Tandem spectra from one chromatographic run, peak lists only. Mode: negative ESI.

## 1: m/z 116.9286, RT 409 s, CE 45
99.925, 100%; 116.928, 6%

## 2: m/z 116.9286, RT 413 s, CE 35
73.029, 4%; 99.925, 100%; 116.928, 29%

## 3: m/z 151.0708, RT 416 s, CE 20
88.067, 100%; 88.988, 14%; 106.077, 75%; 151.070, 11%

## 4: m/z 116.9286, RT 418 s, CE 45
99.925, 100%; 116.928, 6%

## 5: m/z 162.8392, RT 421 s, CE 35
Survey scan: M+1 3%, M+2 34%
44.998, 100%; 91.019, 41%; 92.996, 59%; 118.918, 51%; 118.992, 53%

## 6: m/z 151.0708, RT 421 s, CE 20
49.946, 3%; 60.993, 4%; 86.051, 5%; 88.067, 100%; 88.988, 18%; 106.077, 89%; 151.070, 14%

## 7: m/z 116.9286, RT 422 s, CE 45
99.925, 100%; 116.928, 6%

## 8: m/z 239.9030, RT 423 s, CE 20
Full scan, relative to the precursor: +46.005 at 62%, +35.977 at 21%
45.911, 27%; 50.993, 18%; 52.026, 22%; 54.944, 22%; 62.002, 24%; 109.964, 22%; 121.942, 24%; 151.923, 100%; 196.107, 22%; 230.180, 21%

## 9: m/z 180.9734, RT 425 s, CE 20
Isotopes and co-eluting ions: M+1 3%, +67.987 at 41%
44.998, 100%; 92.920, 57%; 92.993, 16%; 112.985, 37%; 136.909, 14%; 136.983, 31%; 180.973, 3%

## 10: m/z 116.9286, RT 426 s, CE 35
73.029, 5%; 99.925, 100%; 116.928, 32%

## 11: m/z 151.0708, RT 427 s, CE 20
60.993, 4%; 86.051, 3%; 88.067, 100%; 88.988, 16%; 106.077, 72%; 151.070, 15%

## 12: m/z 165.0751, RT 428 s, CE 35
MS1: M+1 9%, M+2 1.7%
44.998, 13%; 59.936, 5%; 72.009, 28%; 77.960, 6%; 78.959, 100%; 96.960, 22%; 96.969, 43%; 108.937, 9%; 136.932, 10%; 145.881, 5%; 148.048, 6%

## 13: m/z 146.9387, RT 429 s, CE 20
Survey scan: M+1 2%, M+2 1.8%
44.998, 37%; 56.943, 25%; 58.959, 100%; 61.988, 37%; 100.933, 6%; 102.948, 89%; 118.966, 11%; 119.134, 5%; 126.832, 5%; 130.939, 6%

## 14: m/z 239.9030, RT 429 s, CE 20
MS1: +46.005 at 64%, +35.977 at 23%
53.950, 20%; 56.981, 17%; 81.074, 18%; 85.091, 17%; 96.118, 19%; 149.834, 21%; 151.923, 100%; 177.146, 23%

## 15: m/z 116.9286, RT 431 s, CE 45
99.925, 100%; 116.928, 7%

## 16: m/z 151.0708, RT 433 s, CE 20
60.993, 3%; 86.051, 4%; 88.067, 100%; 88.988, 20%; 106.077, 76%; 151.070, 20%

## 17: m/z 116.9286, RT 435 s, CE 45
99.925, 100%; 116.928, 6%

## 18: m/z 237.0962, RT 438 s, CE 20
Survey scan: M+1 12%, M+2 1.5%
44.998, 4%; 45.917, 3%; 72.009, 5%; 79.080, 3%; 90.931, 3%; 101.941, 40%; 102.941, 21%; 102.944, 7%; 145.931, 9%; 146.931, 7%; 148.048, 11%; 165.075, 100%; 195.851, 3%

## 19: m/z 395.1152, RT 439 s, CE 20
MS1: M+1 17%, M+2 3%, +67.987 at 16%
101.024, 17%; 146.938, 14%; 165.075, 100%; 190.928, 39%; 191.791, 5%; 213.830, 7%; 233.062, 10%; 237.096, 34%; 259.078, 95%; 259.795, 6%; 333.689, 5%

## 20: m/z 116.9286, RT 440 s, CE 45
99.925, 100%; 116.928, 6%

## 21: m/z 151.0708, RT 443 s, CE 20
60.993, 3%; 63.027, 3%; 88.067, 100%; 88.988, 14%; 106.077, 63%; 151.070, 13%

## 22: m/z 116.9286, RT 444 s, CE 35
73.029, 5%; 99.925, 100%; 116.928, 29%

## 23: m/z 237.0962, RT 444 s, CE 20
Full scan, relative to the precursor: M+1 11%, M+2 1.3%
101.941, 31%; 102.941, 21%; 102.944, 6%; 119.022, 3%; 145.930, 11%; 146.933, 8%; 148.048, 13%; 165.075, 100%

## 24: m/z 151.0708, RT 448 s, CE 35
44.998, 6%; 60.993, 6%; 86.051, 39%; 87.910, 4%; 88.067, 100%; 88.988, 5%; 106.077, 42%; 123.970, 4%

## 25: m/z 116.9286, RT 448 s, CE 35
73.029, 4%; 99.925, 100%; 116.928, 29%

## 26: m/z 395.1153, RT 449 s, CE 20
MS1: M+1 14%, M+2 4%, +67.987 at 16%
97.856, 5%; 101.024, 14%; 146.938, 11%; 160.176, 5%; 165.074, 100%; 181.062, 5%; 190.928, 35%; 237.096, 44%; 259.077, 79%; 280.230, 6%; 292.972, 5%; 340.339, 5%

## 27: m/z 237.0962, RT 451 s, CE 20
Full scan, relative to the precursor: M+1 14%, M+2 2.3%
72.009, 5%; 101.941, 36%; 102.941, 20%; 102.944, 7%; 103.945, 3%; 128.952, 3%; 141.879, 3%; 145.930, 15%; 146.932, 9%; 148.048, 13%; 165.075, 100%

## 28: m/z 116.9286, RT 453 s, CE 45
99.925, 100%; 116.928, 5%

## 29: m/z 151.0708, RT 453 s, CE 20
86.051, 5%; 88.067, 100%; 88.988, 19%; 106.077, 85%; 107.050, 4%; 122.952, 4%; 151.070, 14%

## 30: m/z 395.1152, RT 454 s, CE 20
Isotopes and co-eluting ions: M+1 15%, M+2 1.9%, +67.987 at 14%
82.007, 6%; 101.024, 12%; 146.938, 17%; 158.992, 6%; 165.074, 100%; 181.006, 6%; 183.950, 6%; 190.928, 46%; 193.042, 7%; 237.096, 35%; 259.077, 75%; 271.077, 10%; 291.679, 6%; 319.316, 6%

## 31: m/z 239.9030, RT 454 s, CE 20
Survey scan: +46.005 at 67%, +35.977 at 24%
48.309, 19%; 53.849, 19%; 76.472, 18%; 81.261, 21%; 82.929, 19%; 149.583, 25%; 149.624, 100%; 151.923, 73%; 217.625, 17%; 235.839, 17%; 237.525, 18%

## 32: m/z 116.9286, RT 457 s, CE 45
99.925, 100%; 116.928, 6%

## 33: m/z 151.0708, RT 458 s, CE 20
60.993, 4%; 79.927, 4%; 86.051, 4%; 88.067, 100%; 88.988, 13%; 106.077, 82%; 151.070, 12%

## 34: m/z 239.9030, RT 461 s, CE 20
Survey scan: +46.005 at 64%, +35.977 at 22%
46.937, 31%; 80.926, 33%; 95.118, 37%; 119.041, 30%; 135.092, 37%; 140.099, 30%; 147.127, 33%; 151.923, 100%

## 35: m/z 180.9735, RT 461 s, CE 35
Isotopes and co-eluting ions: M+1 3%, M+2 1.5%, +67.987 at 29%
44.998, 100%; 49.004, 11%; 68.996, 4%; 90.904, 6%; 92.920, 42%; 92.993, 59%; 136.983, 8%

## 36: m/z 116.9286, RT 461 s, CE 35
73.029, 5%; 99.925, 100%; 116.928, 27%

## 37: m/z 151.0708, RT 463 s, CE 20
60.993, 3%; 86.051, 4%; 88.067, 100%; 88.988, 16%; 106.077, 70%; 151.070, 11%

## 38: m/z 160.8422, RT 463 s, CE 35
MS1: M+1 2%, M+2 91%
44.998, 89%; 59.014, 59%; 73.029, 47%; 79.112, 25%; 89.024, 73%; 104.986, 100%; 106.943, 31%; 139.828, 26%; 143.890, 36%; 160.841, 41%

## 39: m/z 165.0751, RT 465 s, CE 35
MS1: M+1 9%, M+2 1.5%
44.998, 20%; 47.945, 6%; 72.009, 40%; 78.959, 100%; 80.115, 6%; 96.960, 17%; 96.969, 53%; 108.937, 13%; 117.105, 7%; 148.048, 6%

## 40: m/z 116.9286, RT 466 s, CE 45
99.925, 100%; 116.928, 6%

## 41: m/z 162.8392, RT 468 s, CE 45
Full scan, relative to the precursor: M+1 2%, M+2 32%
44.998, 100%; 59.013, 34%; 91.019, 27%; 92.996, 35%; 107.080, 28%; 110.909, 24%; 142.082, 29%; 145.891, 31%

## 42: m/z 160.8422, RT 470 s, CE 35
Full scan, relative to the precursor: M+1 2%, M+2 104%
43.019, 30%; 44.998, 100%; 59.014, 59%; 65.068, 25%; 73.029, 25%; 89.024, 81%; 104.986, 86%; 132.917, 54%

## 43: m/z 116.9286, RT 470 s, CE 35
73.029, 7%; 99.925, 100%; 116.928, 30%

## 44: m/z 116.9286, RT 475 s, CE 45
99.925, 100%; 116.928, 5%

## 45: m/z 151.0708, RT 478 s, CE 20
60.993, 3%; 86.051, 4%; 88.067, 100%; 88.988, 12%; 106.077, 71%; 151.070, 16%

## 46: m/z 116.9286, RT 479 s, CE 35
73.029, 5%; 99.925, 100%; 116.928, 28%

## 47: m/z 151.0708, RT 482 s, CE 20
80.081, 3%; 88.067, 100%; 88.988, 9%; 106.077, 77%; 122.952, 3%; 151.070, 17%

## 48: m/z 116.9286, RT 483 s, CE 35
73.029, 5%; 99.925, 100%; 116.928, 31%

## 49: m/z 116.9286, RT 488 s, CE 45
99.925, 100%; 116.928, 6%

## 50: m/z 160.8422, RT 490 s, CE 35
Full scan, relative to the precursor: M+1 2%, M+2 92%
44.998, 100%; 57.034, 28%; 59.013, 56%; 73.029, 37%; 89.024, 60%; 104.986, 50%; 160.841, 30%

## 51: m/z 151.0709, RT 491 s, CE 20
86.051, 5%; 88.067, 100%; 88.988, 12%; 106.077, 69%; 108.034, 3%; 151.070, 17%

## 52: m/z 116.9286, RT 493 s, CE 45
99.925, 100%; 116.928, 7%

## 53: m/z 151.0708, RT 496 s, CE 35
53.979, 4%; 84.118, 5%; 86.051, 57%; 88.067, 100%; 95.959, 5%; 106.077, 55%; 112.018, 5%

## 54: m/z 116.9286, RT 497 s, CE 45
99.925, 100%; 116.928, 6%

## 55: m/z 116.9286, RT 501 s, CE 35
73.029, 7%; 99.925, 100%; 116.928, 28%

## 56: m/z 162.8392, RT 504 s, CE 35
44.998, 100%; 69.092, 22%; 92.996, 29%; 118.992, 35%; 134.914, 31%; 162.839, 51%

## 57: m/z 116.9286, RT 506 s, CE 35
73.029, 9%; 99.925, 100%; 116.928, 31%

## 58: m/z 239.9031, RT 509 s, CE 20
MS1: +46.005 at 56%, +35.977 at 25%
55.656, 20%; 57.492, 17%; 118.440, 16%; 128.368, 22%; 130.751, 17%; 149.597, 31%; 149.605, 54%; 149.613, 76%; 149.622, 100%; 149.630, 69%; 149.638, 43%; 149.661, 23%; 151.923, 70%; 214.439, 23%

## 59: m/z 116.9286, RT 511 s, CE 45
99.925, 100%; 116.928, 7%

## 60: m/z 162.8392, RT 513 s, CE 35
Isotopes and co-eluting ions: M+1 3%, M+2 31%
44.998, 100%; 45.004, 35%; 46.909, 38%; 59.014, 42%; 74.005, 32%; 74.954, 43%; 90.066, 34%; 92.995, 42%; 95.114, 39%; 116.962, 42%; 118.992, 71%; 131.846, 34%; 135.058, 33%; 162.838, 53%

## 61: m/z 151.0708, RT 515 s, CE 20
88.067, 100%; 88.988, 5%; 106.077, 78%; 151.070, 16%

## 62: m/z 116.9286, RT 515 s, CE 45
99.925, 100%; 116.928, 5%

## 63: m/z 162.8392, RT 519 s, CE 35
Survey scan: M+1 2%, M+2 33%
44.998, 100%; 45.941, 27%; 63.040, 28%; 68.012, 24%; 92.995, 45%; 118.918, 34%; 118.992, 36%; 162.838, 29%

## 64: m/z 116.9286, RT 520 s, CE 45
99.925, 100%; 116.928, 5%

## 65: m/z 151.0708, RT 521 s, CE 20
86.051, 6%; 88.067, 100%; 106.077, 65%; 151.070, 13%

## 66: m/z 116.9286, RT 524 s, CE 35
73.029, 9%; 99.925, 100%; 116.928, 30%

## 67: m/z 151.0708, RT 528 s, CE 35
44.957, 5%; 86.051, 51%; 88.067, 100%; 93.974, 5%; 106.077, 60%

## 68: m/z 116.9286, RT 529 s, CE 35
73.029, 9%; 99.925, 100%; 116.928, 30%

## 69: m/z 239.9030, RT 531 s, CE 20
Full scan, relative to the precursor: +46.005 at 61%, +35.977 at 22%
71.645, 19%; 78.475, 19%; 149.596, 25%; 149.603, 48%; 149.612, 74%; 149.621, 100%; 149.629, 77%; 149.637, 32%; 149.654, 20%; 149.662, 21%; 151.923, 89%; 158.606, 20%; 159.186, 19%; 176.447, 19%

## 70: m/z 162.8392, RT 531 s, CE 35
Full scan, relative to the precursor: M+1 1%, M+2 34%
44.998, 100%; 92.995, 66%; 105.956, 27%; 118.992, 27%; 162.839, 26%

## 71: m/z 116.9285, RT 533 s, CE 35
73.029, 8%; 99.925, 100%; 116.928, 28%

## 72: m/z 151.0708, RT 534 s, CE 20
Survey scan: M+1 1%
86.051, 4%; 88.067, 100%; 106.077, 77%; 151.070, 13%

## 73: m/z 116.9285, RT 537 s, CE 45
99.925, 100%; 116.928, 6%

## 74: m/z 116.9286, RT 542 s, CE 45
99.925, 100%; 116.928, 6%

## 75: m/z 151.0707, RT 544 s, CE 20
86.051, 4%; 88.067, 100%; 106.077, 78%; 151.071, 18%

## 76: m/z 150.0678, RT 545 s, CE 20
85.048, 4%; 87.063, 100%; 88.067, 34%; 105.074, 77%; 106.077, 26%; 150.067, 19%

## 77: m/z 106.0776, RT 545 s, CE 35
41.014, 27%; 86.051, 83%; 88.067, 28%; 106.077, 100%

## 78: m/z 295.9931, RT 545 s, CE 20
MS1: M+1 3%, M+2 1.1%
117.963, 3%; 161.004, 7%; 161.894, 6%; 174.956, 7%; 179.015, 6%; 203.982, 19%; 205.997, 100%; 207.005, 5%; 223.005, 5%; 250.995, 8%

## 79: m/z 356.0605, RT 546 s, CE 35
161.004, 3%; 203.982, 27%; 205.997, 100%; 223.000, 8%; 235.027, 13%; 267.081, 4%; 280.020, 32%

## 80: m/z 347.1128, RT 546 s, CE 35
88.067, 9%; 106.077, 9%; 146.070, 4%; 151.071, 35%; 173.052, 100%

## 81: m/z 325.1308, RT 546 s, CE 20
151.070, 19%; 173.052, 100%

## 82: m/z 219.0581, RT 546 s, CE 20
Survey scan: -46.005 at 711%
88.067, 13%; 106.077, 12%; 151.070, 54%; 173.052, 100%

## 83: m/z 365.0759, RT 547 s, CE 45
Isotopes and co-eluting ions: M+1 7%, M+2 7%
88.067, 3%; 98.956, 4%; 106.077, 4%; 114.951, 24%; 183.999, 27%; 186.015, 37%; 202.010, 34%; 204.025, 9%; 212.997, 25%; 231.008, 100%; 257.078, 3%

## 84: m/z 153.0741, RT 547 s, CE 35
75.014, 4%; 86.051, 42%; 88.055, 16%; 88.067, 100%; 90.071, 35%; 104.995, 5%; 106.077, 35%; 108.081, 34%

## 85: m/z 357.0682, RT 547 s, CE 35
104.062, 67%; 106.077, 48%; 178.007, 21%; 196.017, 45%; 204.990, 11%; 205.998, 9%; 206.997, 12%; 207.005, 29%; 223.000, 46%; 249.071, 13%; 265.066, 26%; 267.081, 100%; 312.075, 10%; 357.067, 10%

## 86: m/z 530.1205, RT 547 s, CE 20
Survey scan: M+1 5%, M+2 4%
151.070, 16%; 356.059, 100%

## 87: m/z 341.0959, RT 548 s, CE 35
88.067, 25%; 106.077, 21%; 151.070, 72%; 189.026, 33%; 207.028, 100%; 224.062, 4%; 249.093, 4%; 267.104, 7%; 278.091, 60%; 323.084, 41%; 341.095, 19%

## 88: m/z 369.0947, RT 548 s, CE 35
146.070, 4%; 173.052, 100%; 369.094, 3%

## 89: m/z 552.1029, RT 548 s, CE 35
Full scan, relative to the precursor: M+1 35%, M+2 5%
151.070, 3%; 173.052, 4%; 205.997, 10%; 207.005, 4%; 223.000, 4%; 280.021, 9%; 334.056, 4%; 356.060, 100%; 378.046, 4%; 379.049, 33%

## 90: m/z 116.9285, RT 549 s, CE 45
99.925, 100%; 116.928, 7%

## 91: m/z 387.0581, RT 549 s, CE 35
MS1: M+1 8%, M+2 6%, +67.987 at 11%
212.997, 11%; 231.008, 100%; 252.990, 30%; 271.000, 8%; 387.058, 3%

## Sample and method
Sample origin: Homo sapiens
MS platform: Thermo Orbitrap Fusion Lumos Tribrid
Preparation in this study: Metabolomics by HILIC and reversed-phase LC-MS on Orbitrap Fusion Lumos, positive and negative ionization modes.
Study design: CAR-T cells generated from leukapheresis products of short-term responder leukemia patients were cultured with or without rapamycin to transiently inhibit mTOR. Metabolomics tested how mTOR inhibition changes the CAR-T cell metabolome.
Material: CAR-T cells
Method: reversed-phase negative mode
Health: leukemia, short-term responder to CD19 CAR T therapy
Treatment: untreated control
Project: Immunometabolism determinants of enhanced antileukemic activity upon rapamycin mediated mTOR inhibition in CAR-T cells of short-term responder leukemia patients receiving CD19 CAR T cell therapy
